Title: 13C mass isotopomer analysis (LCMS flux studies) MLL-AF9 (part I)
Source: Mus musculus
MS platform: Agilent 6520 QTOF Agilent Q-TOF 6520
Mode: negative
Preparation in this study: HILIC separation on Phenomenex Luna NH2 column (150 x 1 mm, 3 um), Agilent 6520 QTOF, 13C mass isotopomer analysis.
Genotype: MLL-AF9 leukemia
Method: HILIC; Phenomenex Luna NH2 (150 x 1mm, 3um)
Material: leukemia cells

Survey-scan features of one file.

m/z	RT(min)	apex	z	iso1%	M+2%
544.966	2.39	1.6e3	-	-	-
806.561	2.41	5.6e3	1	54	-
756.497	2.41	3.6e3	1	36	-
682.424	2.41	3.3e3	1	48	-
732.502	2.41	1.8e3	-	-	-
757.497	2.41	1.7e3	-	-	-
833.567	2.41	1.6e3	-	-	-
830.559	2.41	1.3e3	-	-	-
430.971	2.41	1.2e3	-	-	-
766.530	2.43	2.9e3	-	-	-
588.372	2.43	2.4e3	-	-	-
590.358	2.43	2.3e3	1	51	37
753.547	2.43	2.2e3	-	-	-
852.553	2.43	2.0e3	1	49	53
730.552	2.43	1.5e3	-	-	-
614.395	2.43	1.3e3	-	-	-
800.517	2.43	1.2e3	-	-	-
390.165	2.44	5.1e3	1	30	-
702.537	2.44	5.0e3	-	-	-
832.562	2.44	3.4e3	1	43	-
708.441	2.44	2.3e3	1	41	-
792.579	2.46	3.5e3	-	-	-
305.081	2.46	2.2e3	-	-	-
497.252	2.46	1.7e3	-	-	-
670.423	2.46	1.6e3	1	54	45
380.975	2.46	1.4e3	-	-	-
824.563	2.48	2.9e3	-	-	-
758.499	2.48	2.8e3	-	-	-
633.487	2.48	1.7e3	-	-	-
330.978	2.48	1.5e3	-	-	-
649.465	2.48	1.4e3	-	-	-
263.044	2.49	4.1e3	-	-	-
744.542	2.49	3.9e3	-	-	-
776.551	2.49	3.3e3	-	-	-
673.480	2.49	3.1e3	-	-	-
631.537	2.49	1.4e3	-	-	-
180.989	2.49	1.2e3	-	-	-
790.593	2.51	4.5e3	1	50	-
433.139	2.51	3.8e3	-	-	-
489.276	2.51	3.3e3	-	-	-
848.634	2.51	2.4e3	-	-	-
767.531	2.51	1.5e3	-	-	-
349.237	2.51	1.5e3	-	-	-
372.156	2.51	1.5e3	-	-	-
696.440	2.51	1.3e3	-	-	-
280.982	2.51	1.3e3	-	-	-
720.473	2.51	1.2e3	1	64	-
647.464	2.53	5.6e3	1	41	-
473.281	2.53	4.9e3	1	38	-
768.541	2.53	4.1e3	-	-	-
794.535	2.53	3.8e3	1	49	106
703.533	2.53	2.3e3	1	42	-
293.054	2.53	2.0e3	-	-	-
502.101	2.53	1.9e3	-	-	-
800.502	2.53	1.4e3	-	-	-
265.041	2.53	1.4e3	-	-	-
821.616	2.54	2.8e3	-	-	-
699.493	2.54	1.7e3	-	-	-
445.118	2.54	1.7e3	1	38	-
249.975	2.54	1.3e3	-	-	-
653.301	2.56	3.6e3	1	46	-
756.506	2.56	2.3e3	-	-	-
351.221	2.56	2.2e3	-	-	-
411.106	2.56	2.0e3	-	-	-
335.223	2.56	1.8e3	-	-	-
687.607	2.56	1.8e3	-	-	-
230.986	2.56	1.4e3	-	-	-
854.551	2.56	1.4e3	-	-	-
662.529	2.56	1.2e3	-	-	-
330.918	2.56	1.2e3	-	-	-
321.209	2.58	4.3e3	1	21	-
847.634	2.58	3.9e3	-	-	-
685.439	2.58	2.4e3	-	-	-
675.497	2.58	2.2e3	-	-	-
674.501	2.58	2.0e3	-	-	-
849.644	2.58	1.9e3	-	-	-
798.522	2.58	1.9e3	-	-	-
679.539	2.58	1.3e3	-	-	-
528.274	2.59	5.2e3	1	39	-
307.194	2.59	4.9e3	1	16	-
337.205	2.59	4.0e3	-	-	-
772.492	2.59	2.9e3	-	-	-
381.233	2.59	2.7e3	-	-	-
777.560	2.59	2.0e3	-	-	-
419.319	2.59	1.7e3	-	-	-
754.542	2.59	1.6e3	-	-	-
834.572	2.61	4.6e3	-	-	-
258.919	2.61	3.4e3	-	-	-
368.975	2.61	2.1e3	-	-	-
833.532	2.61	1.7e3	-	-	-
858.561	2.61	1.5e3	-	-	-
775.465	2.61	1.4e3	-	-	-
811.539	2.63	5.6e3	-	-	-
684.437	2.63	4.3e3	-	-	-
504.277	2.63	2.3e3	-	-	-
708.478	2.63	2.2e3	1	57	-
835.543	2.64	3.2e3	-	-	-
172.957	2.64	1.7e3	-	-	-
785.519	2.66	3.4e3	-	-	-
353.205	2.66	3.4e3	-	-	-
309.174	2.66	3.1e3	1	21	-
250.144	2.66	2.2e3	-	-	-
130.992	2.66	1.7e3	-	-	-
397.231	2.66	1.4e3	-	-	-
261.053	2.66	1.2e3	-	-	-
815.493	2.68	2.5e3	1	82	-
503.097	2.68	2.0e3	-	-	-
686.443	2.68	1.9e3	-	-	-
420.092	2.68	1.6e3	-	-	-
786.526	2.69	3.1e3	-	-	-
837.547	2.69	3.0e3	-	-	-
734.499	2.69	2.9e3	-	-	-
404.149	2.69	2.1e3	-	-	-
812.540	2.71	5.1e3	1	53	-
759.493	2.71	1.6e3	-	-	-
877.613	2.71	1.4e3	1	62	55
302.065	2.73	3.1e3	-	-	-
583.267	2.73	1.7e3	-	-	-
509.218	2.73	1.6e3	-	-	-
778.549	2.73	1.4e3	-	-	-
522.319	2.73	1.3e3	1	44	-
839.545	2.73	1.2e3	1	55	-
770.490	2.74	3.6e3	-	-	-
787.519	2.74	3.4e3	1	60	-
271.095	2.74	2.5e3	-	-	-
739.472	2.74	1.9e3	-	-	-
517.149	2.74	1.4e3	-	-	-
765.475	2.76	4.9e3	-	-	-
766.501	2.76	2.6e3	-	-	-
708.489	2.76	1.4e3	-	-	-
524.276	2.77	5.7e3	1	33	-
183.011	2.77	4.6e3	-	-	-
737.482	2.77	4.5e3	-	-	-
836.557	2.77	4.0e3	-	-	-
569.253	2.77	3.0e3	1	36	-
526.292	2.77	2.3e3	-	-	-
798.538	2.77	1.9e3	-	-	-
528.305	2.77	1.7e3	-	-	-
860.587	2.77	1.6e3	1	54	-
558.238	2.77	1.4e3	-	-	-
760.515	2.79	4.5e3	1	76	-
789.527	2.79	3.7e3	-	-	-
790.566	2.79	3.0e3	-	-	-
838.551	2.79	2.1e3	-	-	-
251.132	2.79	1.6e3	-	-	-
258.056	2.79	1.3e3	-	-	-
326.034	2.79	1.2e3	-	-	-
762.494	2.81	3.4e3	-	-	-
406.260	2.81	2.9e3	1	36	-
303.230	2.81	2.2e3	-	-	-
821.596	2.81	2.0e3	-	-	-
729.560	2.81	1.9e3	-	-	-
754.517	2.81	1.8e3	-	-	-
304.064	2.81	1.3e3	-	-	-
555.237	2.83	5.8e3	-	-	-
488.313	2.83	4.8e3	1	36	-
729.476	2.83	3.4e3	-	-	-
390.270	2.83	3.2e3	-	-	-
741.472	2.83	2.5e3	-	-	-
435.318	2.83	1.5e3	-	-	-
755.503	2.83	1.5e3	-	-	-
768.514	2.84	4.8e3	-	-	-
536.246	2.84	3.2e3	1	28	-
520.256	2.84	2.8e3	1	39	-
434.265	2.84	1.4e3	-	-	-
504.307	2.86	3.5e3	-	-	-
845.616	2.86	3.3e3	-	-	-
899.591	2.86	2.0e3	-	-	-
774.515	2.86	1.5e3	-	-	-
869.531	2.87	3.1e3	-	-	-
506.323	2.87	3.0e3	1	32	-
805.507	2.87	2.7e3	-	-	-
140.013	2.87	2.2e3	-	-	-
941.594	2.87	1.3e3	1	42	-
552.217	2.87	1.3e3	-	-	-
237.115	2.87	1.2e3	-	-	-
755.515	2.87	1.2e3	-	-	-
873.575	2.89	4.9e3	1	52	-
915.584	2.89	3.2e3	1	54	-
704.490	2.89	2.7e3	1	49	-
943.614	2.89	2.7e3	1	55	-
901.609	2.89	2.6e3	1	50	-
806.540	2.89	2.1e3	-	-	-
422.270	2.89	1.7e3	-	-	-
239.237	2.89	1.6e3	-	-	-
497.249	2.89	1.5e3	-	-	-
816.575	2.89	1.3e3	-	-	-
534.355	2.89	1.2e3	-	-	-
959.610	2.91	2.3e3	1	65	-
939.580	2.91	2.0e3	1	51	-
490.329	2.91	2.0e3	1	46	-
516.339	2.91	1.2e3	-	-	-
196.037	2.92	5.8e3	-	-	-
691.456	2.92	5.7e3	1	46	12
889.568	2.92	4.7e3	1	48	-
556.240	2.92	2.5e3	-	-	-
870.536	2.92	1.9e3	-	-	-
604.461	2.92	1.8e3	-	-	-
931.585	2.92	1.8e3	1	57	-
508.335	2.92	1.8e3	-	-	-
